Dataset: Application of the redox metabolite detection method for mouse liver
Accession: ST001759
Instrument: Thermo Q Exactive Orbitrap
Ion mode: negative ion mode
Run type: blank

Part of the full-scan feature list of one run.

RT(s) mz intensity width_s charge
820 266.151 4.8e4 11 -
820 164.939 2.3e4 96 -
820 242.176 2.3e4 9 -
820 346.877 2.1e4 28 -
820 130.095 1.6e4 33 -
820 165.056 1.6e4 26 -
823 75.045 2.3e4 35 -
825 255.901 2.6e4 6 -
825 119.050 2.4e4 37 -
825 292.891 1.8e4 15 -
825 125.900 1.7e4 11 -
825 155.947 1.7e4 29 -
827 183.139 2.0e4 28 -
827 166.051 1.9e4 15 -
827 109.029 1.6e4 22 -
829 276.932 2.0e4 12 -
829 131.926 2.0e4 11 -
831 96.977 6.4e4 9 -
831 416.842 2.5e4 5 -
831 169.135 1.7e4 26 -
831 257.981 1.6e4 9 -
834 235.904 2.8e4 16 -
834 97.029 2.2e4 73 -
834 165.031 1.7e4 13 -
834 197.118 1.7e4 20 -
836 99.009 8.6e4 20 -
836 148.962 2.7e4 46 -
836 124.040 2.2e4 20 -
836 90.028 2.1e4 16 -
836 86.025 1.9e4 28 -
838 264.925 2.4e4 37 -
838 93.019 2.4e4 33 -
838 179.989 2.2e4 33 -
838 139.040 1.8e4 9 -
838 280.207 1.6e4 16 -
840 96.977 6.4e4 7 -
840 227.129 2.6e4 10 -
840 92.025 2.1e4 10 -
840 125.024 1.9e4 18 -
840 144.992 1.9e4 26 -
840 201.077 1.8e4 22 -
840 149.009 1.6e4 33 -
840 167.071 1.6e4 52 -
843 187.061 2.3e4 146 -
843 138.942 2.0e4 46 -
843 108.045 1.9e4 21 -
843 308.883 1.8e4 23 -
843 191.108 1.8e4 20 -
845 139.015 2.2e4 29 -
845 161.046 1.8e4 8 -
845 414.846 1.8e4 11 -
845 329.924 1.7e4 8 -
846 96.977 6.6e4 6 -
846 424.981 3.8e4 3 -
846 276.931 2.1e4 5 -
846 512.268 1.9e4 9 -
846 324.988 1.7e4 3 -
846 116.035 1.6e4 27 -
846 121.041 1.6e4 6 -
848 238.889 3.6e4 107 -
848 197.082 1.9e4 26 -
848 118.918 1.9e4 15 -
848 207.139 1.7e4 8 -
848 114.935 1.7e4 11 -
849 166.051 2.1e4 20 -
849 346.877 1.9e4 30 -
849 172.106 1.8e4 63 -
849 140.035 1.8e4 25 -
851 197.155 2.1e4 77 -
851 90.934 1.9e4 25 -
852 100.040 2.4e4 190 -
852 134.047 1.6e4 8 -
854 194.952 2.7e4 46 -
854 126.092 1.8e4 12 -
854 254.221 1.7e4 12 -
854 128.997 1.7e4 18 -
854 137.967 1.7e4 14 -
855 235.904 2.9e4 12 -
855 278.881 1.8e4 7 -
855 144.992 1.7e4 6 -
857 111.009 9.7e4 56 -
857 177.040 2.9e4 6 -
857 242.221 2.6e4 6 -
857 93.019 2.4e4 50 -
857 181.087 2.1e4 43 -
857 108.045 1.9e4 11 -
857 298.047 1.7e4 17 -
858 211.145 2.4e4 12 -
858 221.118 2.2e4 13 -
858 191.129 2.1e4 45 -
858 93.018 2.0e4 109 -
858 167.108 2.0e4 11 -
858 197.118 1.9e4 12 -
858 139.040 1.7e4 12 -
860 96.977 5.0e4 5 -
860 140.966 4.5e4 310 -
860 225.186 2.4e4 6 -
860 75.045 2.1e4 9 -
860 120.045 2.0e4 38 -
860 161.046 1.9e4 11 -
860 291.895 1.8e4 8 -
860 168.949 1.6e4 6 -
860 150.056 1.6e4 6 -
860 130.095 1.6e4 24 -
861 524.975 4.4e4 3 -
861 231.006 2.7e4 9 -
861 125.097 2.7e4 254 -
861 235.953 2.2e4 12 -
861 364.991 1.9e4 12 -
861 123.946 1.7e4 23 -
861 169.135 1.7e4 17 -
861 309.174 1.7e4 6 -
861 165.056 1.6e4 32 -
861 94.030 1.6e4 38 -
863 130.087 2.1e4 21 -
863 137.967 1.6e4 11 -
866 328.925 6.5e4 191 -
866 406.903 4.7e4 12 -
866 213.150 2.0e4 50 -
866 116.035 2.0e4 21 -
866 164.939 1.9e4 24 -
866 431.030 1.8e4 20 -
866 183.139 1.8e4 17 -
866 121.041 1.6e4 26 -
866 234.932 1.6e4 8 -
867 96.970 3.1e4 124 -
867 150.938 2.0e4 20 -
867 112.999 1.7e4 36 -
867 154.051 1.7e4 9 -
867 341.869 1.6e4 6 -
869 124.040 2.0e4 29 -
869 247.912 1.9e4 8 -
870 251.165 2.6e4 6 -
870 428.826 2.0e4 5 -
870 167.071 1.8e4 6 -
870 299.044 1.6e4 6 -
870 167.037 1.6e4 8 -
870 140.035 1.6e4 23 -
872 99.009 7.6e4 8 -
872 197.155 2.1e4 6 -
872 86.025 1.8e4 30 -
872 207.103 1.6e4 6 -
873 192.103 2.0e4 20 -
873 273.883 1.7e4 10 -
873 464.991 1.7e4 24 -
873 311.891 1.7e4 11 -
875 225.150 2.2e4 13 -
875 247.170 1.6e4 11 -
875 188.954 1.6e4 11 -
875 322.872 1.6e4 6 -
876 148.962 2.4e4 18 -
876 166.040 2.2e4 59 -
876 90.028 2.0e4 11 -
878 99.009 7.6e4 6 -
878 272.883 6.9e4 11 -
878 96.977 5.1e4 6 -
878 108.045 2.3e4 47 -
878 368.872 2.0e4 4 -
878 285.878 1.7e4 11 -
878 328.888 1.6e4 6 -
879 97.029 2.0e4 27 -
879 197.097 1.6e4 26 -
881 99.045 3.5e4 405 -
881 163.076 2.7e4 36 -
881 207.139 2.5e4 42 -
881 264.899 1.9e4 5 -
881 183.139 1.7e4 17 -
882 220.147 5.3e4 25 -
882 341.869 2.3e4 4 -
882 227.129 2.0e4 8 -
882 149.010 1.8e4 11 -
884 167.108 2.1e4 57 -
884 161.046 2.0e4 30 -
884 428.825 1.9e4 3 -
884 90.934 1.8e4 8 -
884 172.106 1.8e4 17 -
884 300.894 1.8e4 3 -
884 165.056 1.6e4 11 -
884 164.035 1.6e4 6 -
885 99.009 6.7e4 6 -
885 112.040 2.7e4 278 -
885 254.221 2.2e4 9 -
885 128.997 1.9e4 20 -
887 153.056 2.5e4 12 -
887 121.041 2.1e4 9 -
887 169.135 1.8e4 15 -
887 121.066 1.6e4 20 -
888 514.284 5.5e4 12 1
888 291.895 3.4e4 6 -
888 267.233 1.7e4 9 -
888 496.273 1.7e4 6 -
888 126.092 1.6e4 12 -
888 192.103 1.6e4 11 -
890 220.936 1.9e4 5 -
890 83.050 1.9e4 12 -
890 162.092 1.9e4 23 -
891 344.853 3.0e4 57 -
891 149.061 2.9e4 38 -
891 364.874 1.8e4 9 -
891 168.012 1.7e4 8 -
893 139.076 2.7e4 107 -
893 143.035 2.2e4 56 -
893 181.087 1.9e4 15 -
893 165.056 1.7e4 14 -
893 198.004 1.7e4 6 -
893 167.071 1.6e4 11 -
894 239.202 1.9e4 8 -
894 225.186 1.9e4 5 -
894 211.145 1.8e4 6 -
896 308.883 3.1e4 3 -
896 143.916 3.1e4 41 -
896 362.855 2.8e4 15 -
896 172.917 1.8e4 20 -
896 213.150 1.6e4 9 -
897 173.118 3.3e4 29 -
897 124.040 2.4e4 15 -
897 139.040 2.2e4 18 -
897 192.103 2.1e4 17 -
899 314.886 3.0e4 36 -
899 182.989 2.9e4 20 -
899 341.869 1.9e4 12 -
900 99.009 8.2e4 11 -
900 96.977 5.2e4 6 -
900 235.904 4.3e4 3 -
900 165.031 3.5e4 29 -
900 306.985 2.9e4 7 -
900 93.019 2.8e4 15 -
900 235.954 2.7e4 12 -
900 257.981 2.1e4 4 -
900 134.047 1.9e4 14 -
900 140.035 1.7e4 11 -
900 247.912 1.6e4 3 -
902 121.066 2.4e4 9 -
902 224.906 2.4e4 6 -
903 288.887 4.7e4 23 -
903 93.018 2.3e4 18 -
903 278.881 2.0e4 36 -
903 172.106 1.9e4 11 -
905 130.087 2.3e4 66 -
905 169.135 2.2e4 29 -
905 149.010 2.1e4 26 -
905 300.894 2.0e4 5 -
907 201.077 1.8e4 27 -
908 177.040 2.4e4 18 -
908 213.150 2.0e4 11 -
910 111.009 7.7e4 33 -
910 264.925 2.1e4 22 -
910 123.045 2.1e4 119 -
910 191.129 2.0e4 38 -
910 181.087 1.8e4 6 -
910 298.047 1.7e4 9 -
910 153.031 1.6e4 11 -
911 364.874 2.0e4 4 -
911 86.025 2.0e4 60 -
913 312.901 2.5e4 6 -
913 123.009 2.0e4 36 -
913 450.817 1.7e4 8 -
913 109.029 1.6e4 8 -
914 163.076 2.1e4 33 -
914 264.899 1.6e4 8 -
916 514.284 3.3e4 13 -
916 312.172 2.9e4 12 -
916 192.103 2.0e4 18 -
916 116.072 1.8e4 6 -
917 179.989 1.6e4 6 -
917 396.848 1.6e4 5 -
919 239.202 1.8e4 5 -
920 306.897 3.8e4 36 -
920 179.071 2.2e4 9 -
920 166.051 1.8e4 18 -
920 162.020 1.7e4 11 -
922 143.916 3.0e4 33 -
922 108.045 2.1e4 12 -
922 207.139 1.9e4 18 -
923 113.989 3.2e4 146 -
923 233.191 3.2e4 44 -
923 134.047 1.9e4 20 -
923 192.911 1.8e4 14 -
923 304.918 1.8e4 15 -
923 300.894 1.8e4 12 -
923 178.934 1.8e4 11 -
923 169.098 1.8e4 23 -
923 370.890 1.7e4 21 -
925 255.901 3.8e4 6 -
925 341.869 3.0e4 15 -
925 83.014 2.4e4 100 -
925 112.999 1.6e4 24 -
925 229.935 1.6e4 6 -
926 99.009 7.8e4 20 -
926 126.020 2.2e4 30 -
926 166.041 2.1e4 18 -
926 361.865 2.0e4 14 -
927 624.971 3.3e4 5 -
927 524.975 3.1e4 3 -
928 141.056 2.4e4 80 -
928 213.150 2.2e4 23 -
928 139.015 2.0e4 18 -
928 165.056 1.8e4 23 -
928 126.092 1.7e4 6 -
928 181.087 1.6e4 14 -
928 364.991 1.6e4 8 -
929 195.906 5.2e4 91 -
929 96.977 5.1e4 8 -
929 306.897 4.3e4 5 -
929 167.108 2.7e4 15 -
929 286.923 2.7e4 3 -
929 276.901 2.1e4 13 -
929 137.967 1.9e4 29 -
931 235.904 3.4e4 5 -
931 223.076 2.2e4 5 -
931 340.204 1.9e4 15 -
932 225.186 2.0e4 6 -
932 127.015 1.7e4 9 -
932 139.040 1.7e4 17 -
932 168.013 1.6e4 6 -
934 241.144 3.0e4 15 -
934 143.035 2.3e4 29 -
934 183.139 2.3e4 26 -
934 207.139 2.0e4 24 -
934 116.035 1.9e4 27 -
935 96.988 2.1e4 18 -
935 258.909 1.6e4 5 -
937 294.179 2.2e4 24 -
938 221.182 2.9e4 7 -
938 116.072 2.2e4 36 -
938 80.012 2.2e4 9 -
938 161.046 2.1e4 18 -
938 428.826 1.7e4 17 -
940 361.865 2.7e4 6 -
940 294.135 2.3e4 14 -
940 191.129 2.3e4 8 -
940 247.912 2.2e4 3 -
940 300.894 1.9e4 9 -
940 221.155 1.8e4 6 -
941 99.009 8.1e4 14 -
941 96.977 5.1e4 6 -
941 450.817 2.4e4 9 -
941 153.056 2.0e4 11 -
941 97.029 1.8e4 27 -
941 460.843 1.7e4 5 -
943 352.894 2.9e4 29 -
943 197.155 2.3e4 97 -
943 178.934 1.7e4 14 -
944 424.982 1.9e4 6 -
944 298.047 1.9e4 21 -
944 320.896 1.8e4 12 -
944 92.025 1.6e4 17 -
946 144.992 1.9e4 8 -
946 162.093 1.8e4 9 -
946 139.040 1.6e4 15 -
946 83.050 1.6e4 21 -
947 514.284 5.0e4 6 1
947 99.009 6.5e4 5 -
947 221.118 2.5e4 12 -
947 213.143 2.4e4 26 -
947 163.077 2.2e4 26 -
947 414.847 2.1e4 12 -
949 242.221 2.2e4 3 -
949 191.129 2.0e4 14 -
949 119.050 1.9e4 42 -
950 96.977 4.1e4 6 -
950 126.092 1.9e4 11 -
950 367.882 1.7e4 12 -
951 253.144 1.7e4 8 -
952 99.009 7.1e4 6 -
952 246.930 6.4e4 225 -
952 255.901 4.2e4 6 -
952 266.151 2.6e4 6 -
952 125.024 2.1e4 8 -
953 376.860 3.6e4 20 -
953 176.942 1.8e4 6 -
955 96.977 5.7e4 6 -
955 143.035 2.0e4 23 -
955 130.051 1.8e4 8 -
955 128.997 1.7e4 15 -
955 522.806 1.6e4 17 -
955 303.903 1.6e4 5 -
956 187.061 2.3e4 33 -
956 352.865 1.8e4 6 -
956 161.046 1.6e4 9 -
958 111.009 6.7e4 47 -
958 177.041 2.1e4 17 -
958 167.071 1.9e4 15 -
958 116.035 1.9e4 42 -
958 280.207 1.8e4 6 -
958 169.098 1.8e4 18 -
958 300.894 1.7e4 15 -
959 417.855 2.6e4 4 -
959 223.134 2.2e4 14 -
959 213.150 2.0e4 21 -
959 127.015 1.8e4 9 -
959 197.118 1.8e4 6 -
961 231.006 3.3e4 9 -
961 233.020 1.6e4 12 -
962 96.977 5.0e4 6 -
962 199.134 3.0e4 68 -
962 181.087 2.0e4 23 -
962 112.999 1.7e4 27 -
962 231.175 1.6e4 6 -
964 192.103 2.1e4 38 -
